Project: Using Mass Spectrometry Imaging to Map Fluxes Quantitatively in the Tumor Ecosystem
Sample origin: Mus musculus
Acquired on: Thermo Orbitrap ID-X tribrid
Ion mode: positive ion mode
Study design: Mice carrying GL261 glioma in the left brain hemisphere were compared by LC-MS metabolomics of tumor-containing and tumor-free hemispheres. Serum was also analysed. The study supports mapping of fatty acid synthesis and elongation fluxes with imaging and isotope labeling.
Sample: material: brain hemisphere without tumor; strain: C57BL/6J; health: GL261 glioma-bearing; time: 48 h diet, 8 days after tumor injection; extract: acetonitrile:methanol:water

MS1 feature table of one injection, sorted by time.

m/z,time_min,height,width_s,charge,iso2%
99.055,11.78,5.5e3,18,-,-
100.112,11.78,4.7e3,23,-,-
110.060,11.78,3.9e3,74,-,-
109.076,11.78,3.0e3,23,-,-
75.100,11.78,2.8e3,100,-,-
137.060,11.81,1.1e4,41,-,-
162.009,11.81,1.1e4,39,-,-
115.087,11.81,7.8e3,18,-,-
141.051,11.81,7.5e3,43,-,-
103.075,11.81,7.3e3,29,-,-
130.966,11.81,4.1e3,55,-,-
101.071,11.81,2.7e3,12,-,-
123.100,11.84,7.2e3,22,-,-
213.073,11.84,5.5e3,29,-,-
123.080,11.84,4.5e3,14,-,-
137.046,11.84,3.5e3,18,-,-
190.067,11.84,3.1e3,170,-,-
629.838,11.84,2.5e3,18,-,-
74.096,11.88,6.5e4,18,-,-
89.060,11.88,5.9e3,8,-,-
198.149,11.88,3.5e3,49,-,-
157.028,11.91,4.7e3,20,-,-
212.092,11.94,4.4e4,31,-,-
352.929,11.94,3.3e4,84,-,-
74.096,11.94,2.2e4,18,-,-
79.041,11.94,1.1e4,14,-,-
236.934,11.94,6.6e3,33,-,-
72.081,11.94,4.3e3,10,-,-
177.102,11.94,2.8e3,41,-,-
173.478,11.97,1.1e4,45,-,-
83.060,11.97,8.1e3,18,-,-
103.956,11.97,7.6e3,20,-,-
126.066,11.97,3.3e3,31,-,-
162.009,12.01,9.0e3,10,-,-
86.060,12.01,6.3e3,33,-,-
91.054,12.01,5.4e3,14,-,-
116.071,12.01,5.4e3,14,-,-
111.092,12.01,5.3e3,76,-,-
113.107,12.01,4.8e3,23,-,-
164.067,12.01,4.4e3,57,-,-
476.840,12.01,4.0e3,199,-,-
352.922,12.01,3.7e3,57,-,-
105.070,12.01,3.1e3,109,-,-
202.177,12.01,2.9e3,23,-,-
74.096,12.04,7.2e4,14,-,-
81.045,12.04,4.6e4,25,-,-
91.029,12.04,3.4e4,14,1,-
160.076,12.04,3.4e4,41,-,-
114.091,12.04,9.2e3,14,-,-
141.051,12.04,9.0e3,35,-,-
104.037,12.04,8.3e3,10,-,-
158.154,12.04,8.1e3,37,-,-
89.060,12.04,7.1e3,27,-,-
123.040,12.04,6.8e3,25,-,-
93.040,12.04,5.9e3,10,-,-
72.081,12.04,5.3e3,18,-,-
93.045,12.04,4.6e3,16,-,-
125.071,12.04,4.1e3,14,-,-
110.071,12.04,4.0e3,33,-,-
139.018,12.04,3.6e3,12,-,-
97.076,12.04,3.4e3,129,-,-
178.975,12.07,1.2e4,14,-,-
88.076,12.07,5.5e3,64,-,-
97.991,12.07,5.4e3,67,-,-
164.007,12.07,5.1e3,37,-,-
151.096,12.07,3.9e3,51,-,-
128.953,12.07,3.4e3,72,-,-
101.071,12.07,3.2e3,47,-,-
84.081,12.07,2.9e3,69,-,-
132.102,12.10,6.0e3,8,-,-
588.838,12.10,2.6e3,78,-,-
158.958,12.14,1.2e4,16,-,-
116.143,12.14,4.9e3,14,-,-
100.024,12.14,3.9e3,37,-,-
122.096,12.17,7.8e4,27,-,-
212.092,12.17,5.2e4,14,-,-
91.029,12.17,2.9e4,65,-,-
103.075,12.17,7.2e3,16,-,-
273.955,12.17,5.6e3,216,-,-
91.054,12.17,4.3e3,25,-,-
374.895,12.17,3.5e3,80,-,-
109.076,12.17,3.3e3,10,-,-
284.197,12.17,2.8e3,65,-,-
375.921,12.17,2.7e3,37,-,-
276.989,12.17,2.6e3,47,-,-
87.044,12.20,1.2e4,10,-,-
112.051,12.20,1.2e4,25,-,-
552.857,12.20,1.0e4,63,-,-
104.037,12.20,8.2e3,12,-,-
392.915,12.20,7.7e3,185,-,-
103.956,12.20,7.5e3,10,-,-
236.934,12.20,5.8e3,24,-,-
116.002,12.20,5.0e3,10,-,-
159.061,12.20,3.8e3,82,-,-
390.891,12.20,3.7e3,39,-,-
118.086,12.20,3.7e3,29,-,-
161.079,12.20,3.3e3,47,-,-
69.033,12.20,3.3e3,82,-,-
199.957,12.20,2.9e3,129,-,-
529.903,12.20,2.9e3,12,-,-
139.123,12.23,7.8e3,55,-,-
176.965,12.23,6.4e3,18,-,-
164.067,12.23,4.8e3,18,-,-
139.018,12.23,4.6e3,14,-,-
138.066,12.23,2.9e3,203,-,-
173.478,12.27,1.2e4,31,-,-
157.029,12.27,5.4e3,35,-,-
118.065,12.27,4.1e3,53,-,-
199.987,12.27,3.9e3,35,-,-
145.134,12.30,1.1e4,14,-,-
114.091,12.30,6.6e3,8,-,-
145.985,12.30,5.1e3,10,-,-
173.081,12.30,4.3e3,33,-,-
74.096,12.33,6.6e4,26,-,-
158.959,12.33,1.6e4,35,-,-
95.060,12.33,5.6e3,12,-,-
214.927,12.33,5.6e3,69,-,-
130.966,12.33,5.4e3,16,-,-
199.180,12.33,4.9e3,123,-,-
99.055,12.33,4.9e3,29,-,-
86.096,12.33,4.3e3,29,-,-
74.096,12.36,1.6e4,20,-,-
130.159,12.36,1.2e4,14,-,-
190.107,12.36,1.1e4,65,-,-
131.118,12.36,8.1e3,23,-,-
72.081,12.36,6.3e3,12,-,-
123.040,12.36,5.4e3,10,-,-
96.044,12.36,3.2e3,16,-,-
142.086,12.36,2.8e3,18,-,-
590.801,12.36,2.6e3,61,-,-
80.049,12.40,9.8e3,18,-,-
86.060,12.40,7.2e3,18,-,-
100.076,12.40,6.7e3,10,-,-
163.133,12.40,5.1e3,20,-,-
214.099,12.40,4.6e3,53,-,-
412.864,12.40,4.0e3,98,-,-
193.133,12.40,3.6e3,51,-,-
222.029,12.40,3.1e3,174,-,-
454.870,12.40,2.6e3,67,-,-
112.051,12.43,1.1e4,14,-,-
115.087,12.43,5.4e3,18,-,-
105.055,12.43,4.5e3,31,-,-
159.061,12.43,4.3e3,43,-,-
116.002,12.43,4.0e3,22,-,-
258.978,12.43,3.2e3,158,-,-
114.066,12.46,3.8e4,104,-,-
131.118,12.46,9.7e3,33,-,-
104.037,12.46,6.7e3,22,-,-
89.060,12.46,6.0e3,16,-,-
123.040,12.46,5.9e3,10,-,-
126.055,12.46,4.5e3,63,-,-
134.012,12.46,3.3e3,67,-,-
277.972,12.46,2.8e3,53,-,-
193.998,12.50,4.3e4,39,-,-
116.071,12.50,6.2e3,24,-,-
168.069,12.50,2.6e3,80,-,-
130.159,12.53,1.3e4,22,-,-
103.956,12.53,8.4e3,28,-,-
95.060,12.53,6.0e3,14,-,-
111.055,12.53,4.7e3,49,-,-
614.807,12.53,4.0e3,27,-,-
102.055,12.53,3.4e3,35,-,-
189.123,12.53,2.9e3,45,-,-
259.966,12.56,1.6e4,86,-,-
145.986,12.56,5.9e3,18,-,-
99.055,12.56,5.8e3,10,-,-
236.934,12.56,4.8e3,8,-,-
193.143,12.56,2.9e3,27,-,-
397.993,12.56,2.8e3,55,-,-
204.088,12.56,2.6e3,26,-,-
83.060,12.59,5.1e3,8,-,-
588.827,12.59,3.0e3,8,-,-
212.092,12.63,7.6e4,37,1,27
220.931,12.63,5.4e3,94,-,-
239.135,12.63,3.4e3,57,-,-
122.096,12.66,7.2e4,8,-,-
104.071,12.66,2.2e4,180,-,-
145.134,12.66,1.4e4,8,-,-
178.975,12.66,1.3e4,37,-,-
191.091,12.66,7.7e3,59,-,-
123.080,12.66,5.4e3,45,-,-
120.081,12.66,3.1e3,110,-,-
148.060,12.66,2.9e3,51,-,-
111.080,12.66,2.7e3,61,-,-
194.085,12.69,3.9e4,72,-,-
239.139,12.69,3.1e4,170,1,-
177.975,12.69,1.1e4,14,-,-
114.091,12.69,9.5e3,18,-,-
116.002,12.69,5.7e3,23,-,-
72.081,12.69,5.1e3,18,-,-
111.055,12.69,4.5e3,12,-,-
125.071,12.69,4.4e3,41,-,-
128.071,12.69,4.4e3,49,-,-
155.070,12.69,3.4e3,37,-,-
90.055,12.69,3.1e3,64,-,-
200.957,12.69,3.1e3,111,-,-
129.102,12.69,2.7e3,67,-,-
277.977,12.73,4.1e4,86,-,-
132.102,12.73,8.0e3,31,-,-
100.076,12.73,6.9e3,24,-,-
